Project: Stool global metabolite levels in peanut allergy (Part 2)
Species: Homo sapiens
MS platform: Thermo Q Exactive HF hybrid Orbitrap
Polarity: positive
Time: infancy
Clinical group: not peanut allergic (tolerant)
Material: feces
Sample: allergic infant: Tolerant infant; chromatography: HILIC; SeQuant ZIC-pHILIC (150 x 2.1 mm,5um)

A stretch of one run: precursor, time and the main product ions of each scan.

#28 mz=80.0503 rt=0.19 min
mz,intensity
53.0395,1
80.0503,100

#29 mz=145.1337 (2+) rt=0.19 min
mz,intensity
60.0453,8
69.0707,10
72.0453,15
74.1252,2
77.3125,2
77.3173,2
80.7099,4
80.7153,2
84.3362,2
84.3423,2
86.0971,100
88.2193,2
92.3697,2
101.5997,2
121.7773,2
121.9665,5
128.1073,80
145.1337,89

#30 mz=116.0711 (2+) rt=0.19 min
mz,intensity
70.0660,100
116.0710,33

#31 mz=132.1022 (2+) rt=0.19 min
mz,intensity
69.0706,4
70.6943,2
77.8730,2
77.9395,3
77.9787,2
81.3141,2
81.3389,2
81.4027,2
86.0971,100
87.0444,2
88.8454,2
88.9743,2
89.0289,2
89.0793,2
107.8766,2
121.7803,2
132.1020,9
153.4682,3

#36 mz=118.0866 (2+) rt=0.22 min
mz,intensity
55.0551,19
56.0505,8
58.0660,2
59.0499,2
72.0816,100
80.7758,3
80.8191,2
83.0499,3
86.3589,2
88.2863,3
88.2929,2
92.4445,2
96.2228,2
100.0764,8
101.0603,22
101.7975,2
118.0865,15
138.5614,2

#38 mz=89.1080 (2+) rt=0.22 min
mz,intensity
72.0452,4
72.0816,100

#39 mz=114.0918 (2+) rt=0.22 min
mz,intensity
55.0551,1
55.1015,1
58.9321,1
68.0503,1
69.0706,6
72.0815,1
77.9375,1
79.0549,6
80.4798,1
84.0443,1
86.0721,1
87.8128,1
87.9696,1
96.0812,5
97.0650,1
106.2775,1
114.0918,100
121.7777,1

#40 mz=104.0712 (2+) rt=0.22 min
mz,intensity
58.0660,48
69.0342,31
74.4656,5
74.6361,6
77.7907,6
77.8544,6
81.2405,6
81.2773,6
84.7330,6
84.8921,6
86.0607,38
86.0974,7
86.3583,7
87.0447,100
88.6249,6
88.6552,5
104.0711,25
121.7828,6

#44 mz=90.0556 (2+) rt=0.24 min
mz,intensity
70.0661,6
72.0816,100
73.0848,20
74.2844,2
77.3659,2
77.4033,2
77.4794,2
80.7680,3
80.8031,2
80.8084,2
80.8333,2
80.8463,2
84.4043,2
84.4375,2
84.4708,2
86.3563,2
90.0556,4
101.9303,2

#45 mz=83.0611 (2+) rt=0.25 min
mz,intensity
54.1261,5
73.9688,4
77.9400,4
80.5083,4
80.5348,5
80.6501,4
80.6937,5
80.7510,4
83.0611,100
86.3650,4
88.0159,4
88.0453,4
88.0525,5
88.1975,4
92.1851,4
92.2179,4
96.2265,5
96.6237,5

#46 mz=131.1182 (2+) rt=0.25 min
mz,intensity
72.0453,5
72.0816,63
73.9667,5
80.4854,5
80.5195,6
80.5372,7
80.5420,5
84.0686,4
84.1582,5
86.0968,6
88.0295,7
92.1741,5
96.6116,7
101.2273,5
101.3852,5
101.4124,5
114.0917,96
131.1180,100

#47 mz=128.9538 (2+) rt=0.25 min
mz,intensity
54.1275,2
62.9826,21
70.9103,2
80.2619,3
80.3939,3
80.4289,3
80.4340,3
83.9994,3
84.0441,3
84.0498,3
86.3670,3
87.9145,3
87.9311,2
96.2272,3
101.1618,3
107.8795,3
124.2127,3
128.9537,100

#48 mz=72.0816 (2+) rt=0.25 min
mz,intensity
55.0552,2
72.0816,100
74.4628,1
74.5188,1
77.6679,1
77.7595,1
77.7677,1
77.7980,1
81.0950,1
84.8002,1

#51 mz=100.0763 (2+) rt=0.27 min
mz,intensity
55.0551,8
56.0505,10
74.8285,1
77.9405,1
77.9576,1
81.3617,1
81.3962,1
81.4366,1
81.4587,1
82.0658,4
83.0863,10
85.0204,1
89.0287,1
97.6727,1
97.7130,1
100.0762,100
102.5356,1
107.8757,1

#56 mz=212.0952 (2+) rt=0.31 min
mz,intensity
58.0659,6
70.0660,4
72.0816,3
74.8278,1
77.9902,1
81.3597,1
81.4169,1
81.4761,1
81.5071,1
85.0750,1
88.0763,1
90.0918,3
98.0606,1
123.0112,3
125.0711,3
195.0771,3
195.1123,13
212.0952,100

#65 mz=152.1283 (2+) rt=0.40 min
mz,intensity
59.0501,100
73.0656,13
80.5300,2
80.5580,2
80.6172,2
80.6229,2
84.1763,2
84.2392,2
84.2452,2
87.9786,2
88.0497,2
88.1180,2
89.0602,5
101.4898,2
107.0489,2
110.0600,2
117.0915,16
135.1016,13

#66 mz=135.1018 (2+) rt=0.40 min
mz,intensity
59.0502,66
73.0657,100
80.8873,23
80.9126,18
84.4405,16
84.5398,20
84.6206,16
88.3201,16
89.0607,18
96.2202,21
97.0231,16
107.0040,17
107.1400,17
107.8721,19
121.7847,16
131.8868,21
148.2837,17
153.8430,18

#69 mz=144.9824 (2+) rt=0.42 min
mz,intensity
62.9299,51
69.0707,12
71.5469,3
72.0453,15
77.7649,4
77.7695,4
77.7852,3
81.1348,4
81.1815,4
81.1869,4
81.2038,4
81.2481,3
86.0972,92
107.8804,3
121.7865,3
121.9666,100
128.1072,75
144.9824,14

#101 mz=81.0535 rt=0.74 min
mz,intensity
54.0427,2
74.1030,1
77.9303,1
81.0535,100

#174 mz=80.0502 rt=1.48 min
mz,intensity
53.0395,2
80.0502,100

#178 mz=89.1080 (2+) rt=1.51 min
mz,intensity
72.0452,1
72.0816,100

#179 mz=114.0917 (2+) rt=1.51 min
mz,intensity
55.0552,1
68.0501,1
69.0706,6
73.4492,1
76.7552,1
79.0550,7
83.5671,1
83.5753,1
83.6141,1
86.3582,1
91.5187,1
91.6502,1
95.9298,1
96.0813,4
97.0652,2
114.0917,100
123.6021,1
131.5009,1

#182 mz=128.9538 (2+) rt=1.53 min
mz,intensity
54.1253,2
58.9341,2
62.9826,20
72.6639,2
72.7039,1
75.7869,2
75.7914,2
79.1152,2
79.1201,2
79.1603,2
82.6733,3
82.7713,2
86.5764,2
90.5071,2
90.5371,1
90.5923,2
99.5866,1
128.9537,100

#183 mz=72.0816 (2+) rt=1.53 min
mz,intensity
55.0551,1
72.0816,100

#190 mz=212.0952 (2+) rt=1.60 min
mz,intensity
58.0660,5
70.6884,1
72.0815,4
77.9336,1
80.3942,1
86.3532,1
87.7937,1
88.0761,1
90.0920,2
96.2149,1
96.3945,1
101.0981,1
123.0114,3
195.1133,2
212.0952,100

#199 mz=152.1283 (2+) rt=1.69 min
mz,intensity
54.1226,2
57.0343,2
59.0500,100
73.0387,2
73.0655,13
76.1515,3
77.9379,2
79.4956,2
79.5799,2
79.5982,2
83.0699,2
86.3595,2
89.0605,7
95.5115,2
100.1983,2
105.2699,2
117.0911,17
135.1014,14

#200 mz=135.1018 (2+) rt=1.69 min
mz,intensity
59.0500,79
65.6635,16
73.0657,100
76.6577,16
76.6646,16
79.9454,16
80.0123,20
83.5792,16
83.6571,17
86.3511,21
87.3877,19
87.4782,21
89.0607,22
100.7534,16
105.8525,16
107.8675,21
131.4575,24
153.3342,26

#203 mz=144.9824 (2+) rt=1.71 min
mz,intensity
62.9299,46
72.0455,3
76.5635,3
79.9923,4
80.0014,3
83.5210,3
83.5890,3
86.0970,27
86.3569,3
87.4077,3
91.5605,3
96.2216,3
100.6729,3
107.8711,3
121.9665,100
128.1071,19
144.9826,10
153.6575,3

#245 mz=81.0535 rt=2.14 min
mz,intensity
54.0428,2
81.0535,100

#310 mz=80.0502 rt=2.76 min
mz,intensity
53.0395,1
80.0502,100

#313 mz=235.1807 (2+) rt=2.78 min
mz,intensity
58.0660,6
77.9460,1
79.0260,1
79.0308,1
82.5766,1
86.0971,100
107.8864,1
132.0229,1
235.1805,48

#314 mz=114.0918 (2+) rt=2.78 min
mz,intensity
58.9379,1
69.0707,6
73.0428,1
79.0549,6
79.5232,1
79.5302,1
79.6012,1
79.6228,1
83.1054,1
86.9221,1
86.9277,1
91.0135,1
91.1007,1
96.0812,5
96.2276,1
97.0653,1
107.8871,1
114.0917,100

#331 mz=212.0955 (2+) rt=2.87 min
mz,intensity
58.0660,6
59.0501,1
72.0816,5
79.3904,1
79.4000,1
79.4820,1
79.5243,1
83.0550,1
86.7690,1
88.0765,1
90.0921,3
95.2613,1
96.2231,1
107.8698,1
123.0117,3
132.3166,1
168.0692,1
212.0953,100

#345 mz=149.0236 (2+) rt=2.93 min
mz,intensity
65.0394,23
79.0549,1
79.2726,1
82.8344,1
82.8671,1
86.6416,1
86.6776,1
91.0546,1
93.0339,3
93.0704,1
95.0880,1
105.0700,1
111.0446,3
121.0287,14
121.0398,6
121.1017,1
149.0235,100
167.0341,1

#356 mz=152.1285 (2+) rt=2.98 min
mz,intensity
59.0500,100
70.9872,2
73.0657,13
73.9721,2
74.0451,2
77.1502,3
77.1567,2
80.4550,2
80.5426,3
80.6255,2
84.1586,2
88.0300,3
89.0605,3
117.0915,17
118.0630,2
121.7785,2
135.1015,14
138.9435,2

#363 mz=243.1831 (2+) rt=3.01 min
mz,intensity
57.0708,3
62.0610,6
67.0551,3
77.9450,3
81.0706,13
84.0813,11
95.0863,6
102.0918,47
123.1172,17
145.0502,3
173.1225,3
183.1754,3
193.1389,34
215.1516,3
243.1836,100
300.3690,3
302.1958,21
345.2390,6

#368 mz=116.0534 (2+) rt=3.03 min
mz,intensity
55.4915,2
59.6973,2
59.9912,92
70.0660,28
70.6593,2
73.5579,2
73.7551,2
76.8465,3
76.9335,2
77.9423,2
80.1545,2
80.2239,2
83.8294,2
86.3619,2
87.6190,2
88.0223,100
106.1417,2
116.0535,10

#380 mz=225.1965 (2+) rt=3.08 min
mz,intensity
55.0552,8
61.0406,7
77.7295,1
79.5005,1
83.0863,6
86.7346,1
86.8375,1
96.2245,1
100.1127,15
143.1183,2
151.0285,1
179.0615,1
225.1966,100

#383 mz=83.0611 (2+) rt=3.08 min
mz,intensity
55.0552,19
70.2250,20
70.3793,18
73.1982,21
73.3254,21
73.3452,18
76.3038,20
76.3456,25
76.4045,20
76.4548,19
76.4754,19
79.6561,22
79.6804,26
79.7631,18
79.8392,28
83.0612,100
87.2365,18
95.5699,19

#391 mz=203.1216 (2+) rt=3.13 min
mz,intensity
54.1287,1
58.9960,1
59.9911,18
76.1589,1
79.5302,1
83.1016,1
86.0066,31
86.8942,1
86.9251,1
86.9895,1
88.0222,20
95.4685,1
116.0532,93
130.0323,100
159.0763,1
175.1296,1
187.0949,2
203.1239,11

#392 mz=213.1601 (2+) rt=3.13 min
mz,intensity
55.0551,9
65.0395,2
70.0297,3
70.0660,14
83.0863,5
88.0764,100
91.0550,8
114.0555,4
119.0495,15
131.0816,7
137.0599,3
152.0619,2
157.0646,1
165.0695,2
167.0859,2
185.0963,3
195.0804,2
213.1599,92

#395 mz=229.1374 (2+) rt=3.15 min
mz,intensity
55.0551,9
59.9911,2
67.0552,2
70.0660,8
79.0552,2
81.0706,4
83.0862,10
86.0066,10
88.0764,100
91.0550,2
105.0705,2
123.1174,2
130.0323,23
142.0683,3
147.1170,7
165.1278,5
175.1121,2
229.1383,58

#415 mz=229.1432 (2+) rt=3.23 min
mz,intensity
55.0552,12
67.0551,6
70.0659,9
79.0550,5
81.0706,13
83.0862,8
86.0064,11
88.0764,100
91.0549,8
105.0703,7
119.0855,4
123.1173,5
130.0323,23
147.1169,24
165.1274,21
175.1121,5
193.1224,5
229.1406,93

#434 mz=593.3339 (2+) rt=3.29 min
mz,intensity
96.0814,5
120.0810,15
121.0889,11
124.0760,11
136.0758,17
138.0915,7
180.1020,63
197.1072,4
211.1231,20
224.1307,4
225.1385,8
269.1284,8
303.1703,38
343.1653,15
344.1730,41
468.2496,19
469.2564,4
593.3334,100

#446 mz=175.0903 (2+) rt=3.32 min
mz,intensity
59.9911,2
76.0859,1
76.1644,1
79.5158,1
86.0066,19
86.8143,1
86.8669,1
86.9049,2
86.9114,1
88.0222,100
88.0763,2
90.9521,1
90.9922,1
96.2211,1
105.0706,1
121.7816,2
130.0323,71
175.0900,13

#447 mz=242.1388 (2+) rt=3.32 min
mz,intensity
69.0708,1
70.6931,1
77.9403,1
79.3931,1
79.4174,1
82.9935,1
98.0605,2
112.0765,1
128.0709,7
138.0548,1
140.0709,1
196.1334,100
217.8302,1
242.1384,3

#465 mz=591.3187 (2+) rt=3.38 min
mz,intensity
120.0813,2
136.0759,24
164.0711,4
196.0993,5
209.1077,2
210.1153,9
211.1232,21
223.1228,4
224.1309,8
225.1388,8
239.1546,7
265.1332,2
269.1287,3
283.1441,2
343.1655,92
466.2343,10
467.2413,4
591.3183,100

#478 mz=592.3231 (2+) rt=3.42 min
mz,intensity
136.0759,19
137.0794,6
196.0993,3
197.1034,3
210.1145,5
211.1225,15
212.1264,9
224.1297,6
225.1370,7
226.1420,4
239.1544,4
240.1575,3
343.1654,46
344.1686,61
466.2351,3
467.2376,9
468.2454,4
592.3214,100

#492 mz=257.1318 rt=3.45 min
mz,intensity
86.0608,100
212.0741,15
257.1318,11

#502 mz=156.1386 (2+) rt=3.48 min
mz,intensity
55.0551,2
58.0660,100
83.0500,6
96.2200,1
156.1385,50

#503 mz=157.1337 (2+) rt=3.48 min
mz,intensity
55.0551,13
58.0296,3
58.0659,6
59.0691,2
64.4126,1
75.0560,39
75.8782,1
79.2125,1
79.2173,1
82.7773,1
83.0862,12
86.0969,1
86.3607,1
90.6504,1
96.2231,1
100.1124,7
153.5029,1
157.1335,100

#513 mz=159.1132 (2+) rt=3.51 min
mz,intensity
63.5232,1
70.0295,12
70.0658,15
70.6936,2
72.0451,79
79.5229,1
79.5876,1
79.7603,1
86.0974,2
86.9076,2
87.2410,1
88.0222,1
88.0763,100
100.4134,1
107.8780,1
114.0552,37
132.2063,2
159.1128,43

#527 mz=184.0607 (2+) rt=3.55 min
mz,intensity
65.0393,6
82.0658,1
92.0501,5
110.0604,3
120.0448,5
122.0242,1
124.0759,2
138.0547,3
148.0393,44
166.0500,100
184.0605,45

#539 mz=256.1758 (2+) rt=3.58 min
mz,intensity
79.2841,1
79.3217,1
82.7820,1
82.7918,1
82.8421,1
86.0969,2
86.5884,1
86.7025,1
89.0603,51
90.7256,1
133.0861,48
151.0966,5
167.0859,12
177.1124,9
195.1228,4
210.1132,1
228.1008,1
239.1491,100

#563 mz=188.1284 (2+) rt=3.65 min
mz,intensity
58.0660,2
69.0706,3
72.0815,3
74.0609,2
82.0657,3
86.0607,8
86.0971,3
87.1004,2
100.0763,4
129.1108,3
142.1228,100
146.1374,3
170.0638,5
188.1280,12

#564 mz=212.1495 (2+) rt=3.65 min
mz,intensity
58.0660,19
70.0658,7
72.0815,17
79.9416,3
83.5356,2
86.0607,100
87.3722,5
88.0764,6
89.0604,36
90.0921,12
95.8896,2
107.0714,3
123.0116,11
125.0716,2
133.0862,22
151.0968,3
177.1128,2
195.1247,52

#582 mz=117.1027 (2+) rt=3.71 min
mz,intensity
59.0500,14
72.0452,53
74.0972,100
75.7628,2
79.1335,2
79.3103,3
79.3638,2
82.7370,2
82.8808,2
86.3555,2
86.6925,2
86.7309,2
95.1113,2
96.2187,3
100.0762,71
104.6374,2
107.8737,2
117.1027,49

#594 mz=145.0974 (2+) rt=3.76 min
mz,intensity
58.0296,2
70.0659,12
72.8481,2
79.2760,2
82.8401,2
86.0970,10
86.6212,1
86.6434,1
86.6677,2
86.6990,1
88.0764,100
95.0941,2
95.1581,2
96.2203,2
114.0552,5
121.9664,2
128.1073,8
145.0966,11

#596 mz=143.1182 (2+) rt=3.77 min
mz,intensity
55.0551,18
61.0405,43
77.9375,2
79.8891,2
80.0334,2
83.0862,22
83.4770,2
83.4829,2
83.5741,2
87.3120,2
87.3177,2
87.4916,2
100.7249,2
107.8704,2
131.2280,2
143.1180,100
153.0626,3
159.0516,2

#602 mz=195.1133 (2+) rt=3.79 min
mz,intensity
70.0660,19
89.0604,28
97.0767,1
98.0606,10
107.0710,2
122.0966,2
125.0711,6
133.0861,10
151.0965,2
154.0739,1
167.1180,6
177.1121,1
195.1128,100

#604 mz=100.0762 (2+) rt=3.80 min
mz,intensity
55.0551,2
56.0503,11
57.0582,1
70.0659,4
72.0815,5
82.0658,4
83.0861,1
100.0762,100

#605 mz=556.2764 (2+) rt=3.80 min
mz,intensity
70.0659,2
235.1050,1
362.1688,1
459.2209,12
556.2747,100

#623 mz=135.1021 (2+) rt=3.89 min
mz,intensity
58.9292,30
59.0499,96
63.2568,17
67.2662,23
73.0656,100
79.6051,25
83.1432,18
83.1803,26
83.2398,19
89.0602,26
95.4998,22
96.2167,21
100.1418,26
107.8690,22
121.7736,20
132.2287,27

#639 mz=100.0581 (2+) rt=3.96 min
mz,intensity
55.0552,10
56.0504,100
57.0707,4
72.0816,13
82.0659,28

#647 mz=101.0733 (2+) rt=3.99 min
mz,intensity
56.0504,63
56.0584,16
57.0537,100
73.0846,13
83.0692,52

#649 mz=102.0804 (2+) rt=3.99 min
mz,intensity
55.0551,1
56.0504,11
57.0538,4
58.0507,1
58.0571,2
72.0815,1
82.0660,3
84.0725,2
102.0811,100

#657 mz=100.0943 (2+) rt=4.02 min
mz,intensity
55.0551,11
56.0504,100
72.0817,12
82.0659,33

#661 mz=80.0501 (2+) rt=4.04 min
mz,intensity
53.0395,2
80.0503,100

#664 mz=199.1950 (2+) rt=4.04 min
mz,intensity
56.0503,3
100.0763,100

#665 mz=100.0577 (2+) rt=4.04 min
mz,intensity
55.0552,10
56.0504,100
57.0708,4
72.0816,10
82.0659,32

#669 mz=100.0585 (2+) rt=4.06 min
mz,intensity
55.0551,10
56.0504,100
72.0816,11
82.0659,34

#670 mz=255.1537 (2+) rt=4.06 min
mz,intensity
70.0660,23
71.0692,10
98.0606,10
99.0637,6
123.0997,2
125.0713,8
126.0749,8
167.1180,3
168.1217,9
194.1288,3
195.1125,18
195.1318,10
196.1164,77
212.0923,4
212.1409,3
213.1428,13
237.1436,2
255.1540,100

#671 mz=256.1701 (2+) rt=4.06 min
mz,intensity
70.0658,2
152.0621,18
165.0700,16
166.0778,5
167.0857,100
197.1183,6
238.1078,2

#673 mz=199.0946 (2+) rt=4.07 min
mz,intensity
56.0504,3
82.0657,1
100.0763,100
